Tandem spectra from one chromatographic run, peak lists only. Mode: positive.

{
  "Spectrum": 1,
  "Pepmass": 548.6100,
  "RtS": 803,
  "data": {"264.245": 6, "280.189": 5, "282.282": 12, "292.244": 55, "293.220": 11, "294.242": 100, "295.311": 7, "298.162": 8, "300.274": 28, "318.257": 10, "355.135": 9, "356.252": 7, "370.220": 23, "393.145": 5, "398.348": 7, "419.135": 6, "503.273": 5, "530.434": 19}
}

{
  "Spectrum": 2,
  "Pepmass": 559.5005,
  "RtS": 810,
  "data": {"221.084": 4, "353.198": 8, "379.276": 6, "391.338": 7, "405.018": 6, "439.324": 100, "440.349": 25, "455.210": 5, "471.116": 4, "479.316": 50, "480.334": 10, "495.239": 4, "512.462": 4, "540.273": 6, "540.495": 12, "540.933": 7, "541.209": 5, "542.301": 12}
}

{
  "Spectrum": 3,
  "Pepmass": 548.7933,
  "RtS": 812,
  "data": {"264.255": 2, "265.267": 1, "278.298": 1, "282.273": 10, "283.298": 2, "294.247": 100, "295.249": 6, "300.257": 28, "514.493": 3, "532.454": 15, "533.345": 1, "545.272": 1}
}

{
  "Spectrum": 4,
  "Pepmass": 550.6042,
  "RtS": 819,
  "data": {"282.251": 9, "283.240": 2, "294.261": 100, "295.280": 16, "296.242": 3, "300.318": 15, "301.062": 3, "301.371": 3, "342.320": 2, "370.247": 39, "370.762": 20, "371.245": 10, "371.778": 8, "400.757": 1, "473.365": 1, "514.365": 1, "532.454": 9, "533.521": 5}
}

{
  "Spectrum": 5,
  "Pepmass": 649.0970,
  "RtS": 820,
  "data": {"239.072": 3, "369.211": 3, "435.178": 1, "441.169": 2, "468.306": 1, "483.246": 1, "509.366": 60, "510.381": 19, "511.245": 2, "511.421": 1, "527.386": 100, "528.347": 38, "529.388": 5, "543.341": 2, "559.196": 1, "567.324": 9, "568.360": 4, "647.273": 29}
}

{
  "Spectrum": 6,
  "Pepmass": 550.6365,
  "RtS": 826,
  "data": {"264.294": 1, "265.260": 2, "270.333": 1, "276.303": 1, "282.271": 8, "283.100": 2, "294.251": 100, "295.260": 19, "296.093": 2, "300.265": 17, "301.195": 2, "393.085": 1, "490.803": 1, "512.367": 1, "514.478": 4, "515.196": 1, "532.417": 5, "533.438": 4}
}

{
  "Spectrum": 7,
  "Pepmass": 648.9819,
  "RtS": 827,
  "data": {"265.030": 2, "369.118": 2, "441.344": 5, "442.298": 2, "509.386": 55, "510.367": 12, "527.350": 100, "528.347": 38, "529.373": 6, "543.288": 3, "567.380": 11, "568.372": 4, "591.295": 4, "599.546": 2, "601.479": 3, "613.366": 6, "630.419": 2, "647.288": 22}
}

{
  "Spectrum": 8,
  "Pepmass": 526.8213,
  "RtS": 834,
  "data": {"270.278": 100, "271.273": 20, "272.239": 1, "282.269": 11, "283.222": 1, "300.266": 19, "301.297": 3, "490.548": 1, "508.585": 5, "509.589": 3}
}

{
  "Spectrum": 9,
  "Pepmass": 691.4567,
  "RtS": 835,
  "data": {"229.167": 1, "239.058": 1, "265.043": 2, "283.078": 2, "319.240": 1, "369.160": 39, "370.155": 6, "527.348": 2, "528.279": 1, "553.332": 9, "571.373": 100, "572.371": 34, "573.256": 5, "611.347": 2, "627.349": 2, "653.420": 3, "654.346": 1, "689.380": 2}
}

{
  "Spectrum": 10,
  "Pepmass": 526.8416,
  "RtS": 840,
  "data": {"264.144": 1, "270.259": 100, "271.252": 17, "282.257": 8, "300.252": 23, "301.222": 3, "508.475": 7, "509.435": 1, "509.679": 1}
}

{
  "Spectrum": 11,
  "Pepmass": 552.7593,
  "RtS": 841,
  "data": {"270.053": 2, "271.141": 2, "282.252": 9, "283.284": 4, "294.148": 2, "296.276": 100, "297.333": 21, "298.217": 4, "300.296": 22, "301.353": 4, "425.147": 2, "463.451": 1, "465.178": 2, "478.553": 1, "516.428": 3, "531.553": 2, "533.547": 1, "534.452": 8}
}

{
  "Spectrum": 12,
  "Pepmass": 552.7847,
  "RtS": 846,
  "data": {"270.252": 5, "282.288": 6, "283.324": 5, "294.351": 3, "295.318": 5, "296.266": 100, "297.335": 22, "298.287": 6, "300.261": 16, "301.282": 4, "311.300": 5, "425.199": 2, "477.355": 21, "478.384": 5, "515.328": 3, "534.414": 4, "535.207": 5, "535.613": 2}
}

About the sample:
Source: Fungi
Instrument: amaZon X
Preparation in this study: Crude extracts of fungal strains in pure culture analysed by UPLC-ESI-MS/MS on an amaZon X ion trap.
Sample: method: UPLC-ESI-MS/MS, amaZon X; setting: root endosphere isolate; material: crude extract of pure fungal culture
Dataset: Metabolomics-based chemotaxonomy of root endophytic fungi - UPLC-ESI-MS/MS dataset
